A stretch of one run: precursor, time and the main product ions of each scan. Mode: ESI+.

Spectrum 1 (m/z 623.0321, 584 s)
623.0323   973; 558.0185   327; 541.0060   139
540.0059   999; 477.9888   387; 475.9918   208
457.9843   73; 455.9866   229; 415.9718   146
413.9760   155; 393.9713   207; 351.9578   108
331.9510   77; 269.9395   65

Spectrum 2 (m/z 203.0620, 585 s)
203.0637   999; 188.0397   144; 187.0392   74
177.0619   49; 172.0950   56; 163.0321   104
156.1761   70; 148.0705   54; 147.0688   44
146.0606   79; 144.0526   57; 132.0846   49
131.0677   58; 123.1152   44

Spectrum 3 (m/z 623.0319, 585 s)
623.0318   999; 558.0169   385; 541.0054   123
540.0057   881; 477.9879   393; 475.9938   259
455.9886   174; 415.9727   156; 413.9747   182
393.9714   222; 373.9648   63; 351.9599   96
331.9514   116; 289.9417   76

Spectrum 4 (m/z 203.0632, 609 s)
203.0614   999; 201.1024   64; 189.0435   74
188.0368   151; 186.1021   68; 176.0551   62
170.0773   56; 164.0399   64; 163.0341   94
162.1010   61; 161.0807   82; 144.0841   84
138.0501   97; 109.0741   63

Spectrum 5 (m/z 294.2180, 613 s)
294.2192   342; 250.1636   247; 249.1562   999
247.1411   254; 237.1220   97; 222.1700   119
221.1658   391; 219.1091   90; 193.1306   133
162.0872   87; 151.0880   92; 137.0711   203
134.0948   92; 125.0707   327

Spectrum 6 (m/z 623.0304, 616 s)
623.0330   978; 558.0157   325; 541.0094   134
540.0052   999; 477.9911   305; 475.9907   188
457.9919   77; 455.9880   124; 415.9705   127
413.9757   155; 393.9692   206; 353.9501   78
351.9570   75; 331.9514   137

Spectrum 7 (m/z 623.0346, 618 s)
623.0317   989; 558.0127   317; 541.0024   138
540.0077   999; 477.9887   407; 475.9899   236
455.9915   213; 415.9705   109; 413.9729   144
393.9708   167; 353.9518   90; 351.9579   134
331.9523   173; 289.9407   72

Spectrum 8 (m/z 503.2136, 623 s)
501.3659   111; 500.2908   92; 485.3084   73
328.1660   110; 230.1002   270; 229.0960   999
199.1050   113; 188.0711   107; 185.0786   125
184.0764   752; 183.0916   98; 177.0736   88
174.9772   124; 130.0668   72

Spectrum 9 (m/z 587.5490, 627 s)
587.5456   999; 585.5204   19; 584.2877   20
541.2787   19; 370.2031   20; 323.1263   29
308.1265   21; 219.0595   21; 210.0436   24
208.1174   19; 195.0703   20; 184.0735   18
173.0937   26; 157.1219   26

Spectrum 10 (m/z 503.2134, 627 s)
500.2407   63; 485.3113   87; 328.1758   92
328.0671   65; 257.0928   78; 230.0946   196
229.0953   999; 211.0902   74; 188.0706   65
185.0797   118; 184.0741   952; 183.0917   337
176.0699   75; 159.0957   113

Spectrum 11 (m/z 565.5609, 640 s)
327.3335   229; 312.3274   70; 311.3136   280
310.3088   999; 309.3240   149; 302.3043   102
299.3060   241; 284.2953   80; 283.2781   284
282.2791   911; 282.2436   67; 281.2905   290
254.1028   65; 125.0554   70

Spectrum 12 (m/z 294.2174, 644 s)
294.2154   345; 250.1636   255; 249.1598   999
247.1438   228; 238.1162   110; 237.1264   84
236.1083   70; 221.1615   330; 193.1306   167
163.0962   63; 158.0594   73; 137.0699   170
125.0706   636; 121.0922   59

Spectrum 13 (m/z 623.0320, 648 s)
623.0343   945; 559.0207   88; 558.0140   416
541.0062   118; 540.0032   999; 477.9892   608
475.9894   284; 457.9767   109; 455.9930   221
415.9702   188; 413.9771   153; 393.9696   312
351.9578   151; 331.9514   109

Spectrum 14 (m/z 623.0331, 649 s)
623.0315   894; 559.0214   76; 558.0164   338
541.0005   106; 540.0037   999; 477.9902   375
475.9928   194; 455.9856   252; 415.9755   144
413.9734   133; 393.9726   279; 351.9530   96
331.9543   187; 290.9301   102

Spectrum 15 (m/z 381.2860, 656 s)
381.2818   999; 336.2262   530; 292.1704   132
291.1685   579; 279.1689   150; 273.1573   85
250.1411   69; 235.1167   100; 234.1075   233
225.1601   148; 180.0999   124; 178.1183   82
126.0902   195; 112.0743   131

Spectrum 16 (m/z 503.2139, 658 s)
437.1902   158; 413.1200   59; 297.0508   66
283.1421   57; 255.1514   69; 230.1016   179
229.0954   999; 227.1145   61; 199.1075   67
184.1280   58; 184.0762   398; 183.0955   196
168.0703   63; 147.0687   65

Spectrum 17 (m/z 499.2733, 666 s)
499.2758   999; 438.1907   70; 437.1913   109
385.0861   79; 365.1091   64; 335.0348   65
334.2435   65; 294.0881   86; 247.0940   64
220.0846   65; 195.1125   89; 184.0795   78
183.0939   99; 110.0717   67

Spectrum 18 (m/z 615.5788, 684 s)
615.5787   999; 572.2987   45; 559.5023   56
437.2216   44; 427.1764   47; 344.0526   44
327.2021   43; 315.0702   58; 299.0784   46
205.0453   43; 187.1023   46; 182.0152   46
152.1403   51; 98.0186   44

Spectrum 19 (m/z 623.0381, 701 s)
623.0309   999; 563.2980   130; 558.0022   215
541.0161   181; 540.0056   785; 478.9823   187
477.9858   412; 475.9983   321; 457.9969   144
455.9823   240; 415.9711   369; 413.9797   192
393.9810   176; 331.9545   207

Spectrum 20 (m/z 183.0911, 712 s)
183.0929   999; 117.9951   69; 115.0570   125
112.0559   55; 110.0219   62

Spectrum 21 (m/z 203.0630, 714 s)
203.0630   999; 176.1092   72; 162.1048   70
158.1199   141; 139.0619   58; 123.0938   74

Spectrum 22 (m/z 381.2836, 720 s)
381.2848   999; 336.2243   737; 336.1837   101
292.1712   79; 291.1675   614; 279.1645   175
236.1319   103; 234.1111   338; 225.1564   154
180.1013   232; 176.0698   116; 175.0304   190
126.0895   173; 112.0728   81

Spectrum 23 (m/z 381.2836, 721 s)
381.2876   999; 337.2279   151; 336.2254   638
292.1744   130; 291.1682   872; 279.1677   156
236.1260   115; 235.1094   152; 234.1097   682
225.1572   148; 178.0834   110; 175.0362   330
126.0908   159; 112.0764   249

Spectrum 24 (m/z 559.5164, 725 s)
559.5175   999; 432.1430   56; 382.1377   49
360.1194   51; 321.1495   50; 284.1300   44
259.0771   47; 251.0732   47; 231.0536   76
223.9948   47; 200.0695   43; 200.0323   60
182.0732   51; 175.0371   126

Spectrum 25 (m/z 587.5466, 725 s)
587.5501   999; 519.2095   49; 451.1961   52
433.1733   48; 393.1249   53; 310.0285   43
307.0743   45; 301.1091   42; 278.0701   44
247.9949   48; 247.0671   44; 176.0632   79
175.0328   207; 101.0663   53

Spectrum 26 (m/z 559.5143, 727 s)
559.5167   999; 448.1299   76; 366.8349   59
337.1363   52; 273.1277   51; 263.1384   53
255.0706   51; 251.0757   63; 246.0069   52
176.0667   91; 175.0304   148; 150.0866   60
109.0258   58; 105.0377   51

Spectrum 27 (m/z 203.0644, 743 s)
203.0627   999; 188.0418   94; 184.1334   50
176.0612   64; 158.1155   91; 156.0776   51
138.0566   51; 138.0025   57; 122.0976   102

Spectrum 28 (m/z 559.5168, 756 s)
559.5151   999; 556.1856   57; 431.0719   62
401.1375   67; 351.0439   141; 303.1122   84
296.1040   54; 281.0866   55; 268.9940   55
263.1417   55; 175.0310   138

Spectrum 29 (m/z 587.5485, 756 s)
587.5507   999; 585.5372   49; 585.2227   57
449.2065   46; 437.2023   52; 347.1061   45
315.0769   79; 313.0589   56; 272.1209   47
217.0481   45; 176.0649   82; 175.0336   114

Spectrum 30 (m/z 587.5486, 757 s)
587.5510   999; 585.5195   42; 523.1450   51
519.2591   45; 475.1732   42; 463.1518   41
437.1929   114; 399.1593   41; 367.0852   41
353.0999   52; 327.0518   41; 287.0825   45
175.0295   150

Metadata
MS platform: maXis
Sample: method: C18 reversed phase, ESI positive, maXis Q-TOF; medium: BHI liquid medium; run type: medium control
Project: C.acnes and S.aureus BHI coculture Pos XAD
